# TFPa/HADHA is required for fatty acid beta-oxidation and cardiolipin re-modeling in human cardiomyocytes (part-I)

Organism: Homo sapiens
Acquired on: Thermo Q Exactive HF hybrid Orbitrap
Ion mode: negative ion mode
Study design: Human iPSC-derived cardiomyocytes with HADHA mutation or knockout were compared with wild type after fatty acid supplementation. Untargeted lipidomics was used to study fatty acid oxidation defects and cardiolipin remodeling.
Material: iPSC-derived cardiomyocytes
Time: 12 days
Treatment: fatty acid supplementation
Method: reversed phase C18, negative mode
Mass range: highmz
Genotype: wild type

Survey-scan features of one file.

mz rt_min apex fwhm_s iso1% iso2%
1451.771 8.48 7.6e4 1 - -
1653.932 8.48 5.9e4 4 - -
1587.873 8.48 5.3e4 3 121 106
1671.912 8.48 3.2e4 1 - -
1424.070 8.48 1.6e4 1 - -
1693.930 8.48 2.9e4 5 - -
1631.964 8.49 7.1e4 5 - -
1542.964 8.49 5.3e4 3 - -
1592.909 8.49 3.7e4 2 - -
1511.954 8.50 7.7e4 1 81 -
1598.999 8.50 5.9e4 4 - -
1697.923 8.50 4.2e4 3 54 -
1614.903 8.50 8.6e4 4 - -
1468.952 8.50 8.4e4 2 164 -
1572.891 8.50 8.1e4 4 - -
1616.933 8.50 7.9e4 2 72 -
1470.461 8.50 7.6e4 2 - -
1421.941 8.50 5.2e4 2 - -
1651.929 8.50 4.9e4 4 91 -
1449.646 8.50 4.7e4 2 - -
1634.949 8.50 4.5e4 2 - -
1593.933 8.50 4.4e4 3 - -
1524.904 8.50 4.2e4 3 56 -
1516.957 8.50 3.6e4 2 - -
1223.911 8.50 2.1e4 2 - -
1569.939 8.51 8.5e4 4 89 -
1537.971 8.51 6.2e4 6 - -
1568.938 8.51 5.1e4 1 - -
1703.950 8.51 4.6e4 1 104 -
1550.934 8.51 8.7e4 3 - -
1591.909 8.51 5.0e4 2 - -
1717.967 8.51 1.6e4 3 - -
1654.935 8.52 4.2e4 3 - -
1434.960 8.52 4.3e4 2 - -
1486.469 8.52 1.9e4 3 - -
1571.897 8.53 4.8e4 3 - -
1475.713 8.53 3.9e4 4 95 -
1419.927 8.53 3.7e4 2 - -
1657.967 8.53 5.4e4 5 - -
1477.784 8.53 5.0e4 4 - -
1476.277 8.53 4.3e4 4 278 -
1632.924 8.53 4.0e4 2 - -
1461.971 8.53 2.7e4 1 - -
1484.977 8.54 3.3e4 3 42 -
1543.962 8.54 2.3e4 3 - -
1669.943 8.55 3.1e4 5 - -
1483.990 8.55 2.8e4 2 - -
1640.925 8.55 6.5e4 5 - -
1482.000 8.55 5.9e4 5 - -
1595.949 8.55 5.7e4 4 - -
1633.935 8.55 5.3e4 4 - -
1477.281 8.55 3.5e4 2 - -
1568.968 8.55 3.4e4 2 - -
1683.962 8.55 3.3e4 4 - -
1704.955 8.55 3.0e4 1 - -
1644.938 8.55 2.7e4 3 - -
1515.950 8.56 5.6e4 6 - -
1658.954 8.56 4.7e4 5 88 83
1624.011 8.56 4.7e4 3 89 48
1591.928 8.56 3.2e4 1 - -
1618.938 8.56 2.7e4 1 - -
1685.960 8.56 2.7e4 2 - -
1222.911 8.56 2.3e4 2 - -
1601.964 8.56 9.0e4 5 82 51
1724.953 8.56 2.7e4 1 - -
1738.977 8.56 2.6e4 1 - -
1475.819 8.56 9.0e4 5 104 -
1663.992 8.56 7.7e4 2 - -
1664.968 8.56 7.5e4 3 69 40
1679.957 8.56 6.5e4 4 52 -
1596.952 8.56 5.4e4 6 - -
1613.893 8.56 5.1e4 5 - -
1478.224 8.56 5.0e4 2 - -
1597.903 8.56 3.9e4 3 96 -
1538.968 8.56 3.8e4 3 - -
1703.953 8.56 3.7e4 1 - -
1695.910 8.56 3.6e4 2 98 -
1497.752 8.56 3.5e4 2 - -
1634.938 8.56 3.4e4 3 - -
1729.975 8.56 3.4e4 4 99 40
1746.955 8.56 3.2e4 2 - -
1678.953 8.56 3.1e4 3 - -
1689.929 8.56 2.9e4 1 - -
1654.928 8.56 2.8e4 1 - -
1715.941 8.56 2.7e4 5 91 72
1741.939 8.56 2.4e4 1 - -
1553.034 8.56 2.3e4 2 - -
1420.943 8.56 2.2e4 1 - -
1709.933 8.56 2.0e4 1 - -
1632.930 8.57 3.6e4 2 - -
1719.935 8.57 3.3e4 2 87 -
1460.973 8.57 3.2e4 4 - -
1411.968 8.57 2.4e4 4 61 -
1496.476 8.57 2.2e4 3 - -
1618.915 8.57 2.1e4 2 - -
1594.943 8.57 1.8e4 3 - -
1767.939 8.57 1.6e4 2 - -
1605.974 8.58 2.4e4 4 63 -
1745.944 8.58 2.1e4 2 - -
1224.918 8.58 1.6e4 1 - -
